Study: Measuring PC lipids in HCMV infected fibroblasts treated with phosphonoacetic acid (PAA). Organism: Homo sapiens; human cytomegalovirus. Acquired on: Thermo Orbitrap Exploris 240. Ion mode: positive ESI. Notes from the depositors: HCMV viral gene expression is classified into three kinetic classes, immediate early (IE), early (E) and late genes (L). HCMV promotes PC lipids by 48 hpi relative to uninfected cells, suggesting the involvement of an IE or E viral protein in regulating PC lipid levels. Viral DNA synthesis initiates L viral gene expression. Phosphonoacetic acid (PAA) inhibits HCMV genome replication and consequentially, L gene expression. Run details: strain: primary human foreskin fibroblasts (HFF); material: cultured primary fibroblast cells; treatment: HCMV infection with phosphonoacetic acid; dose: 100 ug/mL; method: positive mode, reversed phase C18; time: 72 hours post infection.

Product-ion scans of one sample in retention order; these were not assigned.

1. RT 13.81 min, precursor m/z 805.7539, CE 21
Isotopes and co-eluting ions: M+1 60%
```
794.464,12
415.272,56
414.269,100
413.266,56
290.930,14
268.783,15
218.896,12
182.821,13
171.916,13
142.159,32
```

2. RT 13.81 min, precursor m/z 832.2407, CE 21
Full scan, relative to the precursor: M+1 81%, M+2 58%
```
832.238,100
731.293,10
506.176,7
415.037,11
359.031,10
355.070,49
299.062,22
281.052,7
238.729,7
221.084,14
158.964,8
149.045,12
95.869,6
```

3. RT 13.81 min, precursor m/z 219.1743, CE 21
```
219.174,100
106.909,2
```

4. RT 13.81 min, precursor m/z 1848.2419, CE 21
```
1799.251,76
1715.832,100
1046.821,89
514.250,82
512.322,67
265.362,74
182.057,63
```

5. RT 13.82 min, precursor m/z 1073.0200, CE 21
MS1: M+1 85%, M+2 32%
```
1073.021,100
1059.110,3
970.088,3
624.752,3
521.100,3
497.207,3
203.085,14
136.882,3
```

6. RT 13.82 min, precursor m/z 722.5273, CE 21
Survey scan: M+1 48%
```
722.527,100
664.457,4
663.454,28
607.392,28
570.415,3
551.328,23
495.264,15
459.080,2
253.258,2
203.085,13
142.007,2
138.867,3
```

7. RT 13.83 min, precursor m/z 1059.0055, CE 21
```
1059.004,100
827.696,5
825.726,5
674.295,5
555.973,5
548.112,5
458.089,5
388.326,6
363.878,5
115.062,5
```

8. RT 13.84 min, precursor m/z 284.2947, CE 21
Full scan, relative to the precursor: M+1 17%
```
284.295,100
284.056,1
```

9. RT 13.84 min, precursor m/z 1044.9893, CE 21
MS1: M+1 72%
```
1044.991,100
973.392,3
643.908,2
140.186,2
```

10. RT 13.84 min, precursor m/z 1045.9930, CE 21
```
1045.994,100
1041.995,4
203.085,21
```

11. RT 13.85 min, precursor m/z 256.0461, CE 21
```
256.046,100
194.009,68
125.107,11
```

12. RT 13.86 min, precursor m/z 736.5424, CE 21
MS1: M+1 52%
```
736.542,100
663.455,14
607.393,14
551.329,10
523.617,3
458.000,3
436.164,3
156.095,3
152.088,3
102.128,3
79.044,3
```

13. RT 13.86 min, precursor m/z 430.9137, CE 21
```
430.915,17
249.130,3
240.265,3
210.191,3
170.087,3
166.983,4
158.964,100
146.139,4
142.930,3
66.951,3
64.977,15
60.081,11
```

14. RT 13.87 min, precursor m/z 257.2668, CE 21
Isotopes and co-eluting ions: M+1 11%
```
257.267,100
212.198,1
195.013,3
171.857,1
71.099,1
61.001,1
53.960,1
```

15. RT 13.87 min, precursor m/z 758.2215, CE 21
```
758.221,100
742.973,3
689.157,3
675.666,3
536.213,3
514.179,3
503.106,12
429.089,12
415.037,12
359.029,11
355.070,13
341.018,11
299.062,21
281.051,13
239.095,5
221.084,7
184.074,4
162.122,4
149.045,10
136.182,3
93.078,3
```

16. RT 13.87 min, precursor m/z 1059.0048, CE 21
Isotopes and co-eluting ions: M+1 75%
```
920.029,100
546.498,96
411.235,96
267.974,91
210.083,89
188.225,96
174.131,94
121.049,99
```

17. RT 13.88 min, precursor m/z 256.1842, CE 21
```
256.184,100
194.009,5
125.107,1
```

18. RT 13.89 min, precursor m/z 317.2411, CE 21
```
248.979,9
139.872,8
102.128,100
```

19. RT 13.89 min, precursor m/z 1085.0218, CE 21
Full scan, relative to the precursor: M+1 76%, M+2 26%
```
1085.019,100
525.890,7
281.629,7
210.361,9
146.926,7
133.481,8
```

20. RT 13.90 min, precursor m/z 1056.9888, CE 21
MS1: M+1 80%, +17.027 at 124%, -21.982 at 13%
```
1056.988,100
1031.575,2
961.880,3
836.663,3
574.667,3
539.168,3
500.761,3
394.974,3
114.941,3
```

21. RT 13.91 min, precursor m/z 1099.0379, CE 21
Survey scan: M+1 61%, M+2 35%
```
1099.036,100
547.372,3
533.497,3
181.867,3
144.153,4
135.064,3
```

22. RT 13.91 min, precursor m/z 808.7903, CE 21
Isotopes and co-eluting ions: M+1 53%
```
800.973,90
647.245,88
624.811,100
534.984,92
254.159,92
```

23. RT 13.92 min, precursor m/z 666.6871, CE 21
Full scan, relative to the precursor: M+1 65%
```
666.689,25
654.369,4
610.407,5
601.116,5
565.567,11
385.650,5
382.149,4
256.731,4
214.869,5
194.836,4
102.128,100
71.012,4
```

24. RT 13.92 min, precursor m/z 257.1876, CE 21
```
257.187,100
196.005,1
195.012,4
147.158,1
122.856,1
95.093,1
```

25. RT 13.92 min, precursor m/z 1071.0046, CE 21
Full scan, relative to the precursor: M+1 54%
```
1071.005,100
1020.179,7
739.302,5
707.125,6
546.278,6
123.057,6
114.118,5
```

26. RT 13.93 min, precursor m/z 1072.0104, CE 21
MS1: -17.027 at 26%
```
1072.006,100
785.770,8
470.031,8
329.863,9
175.087,7
```

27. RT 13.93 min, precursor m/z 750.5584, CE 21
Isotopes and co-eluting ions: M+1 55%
```
750.558,56
88.112,100
```

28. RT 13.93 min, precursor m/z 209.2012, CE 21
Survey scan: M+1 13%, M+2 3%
```
209.201,100
167.034,1
149.023,4
```

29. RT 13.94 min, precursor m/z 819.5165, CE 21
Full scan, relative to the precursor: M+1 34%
```
698.562,82
636.973,83
620.914,88
490.923,87
371.907,100
157.837,75
156.175,89
```

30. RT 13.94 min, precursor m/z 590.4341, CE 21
```
590.428,28
521.078,12
490.753,11
446.291,11
194.167,12
189.236,13
102.128,100
99.106,13
67.930,11
```
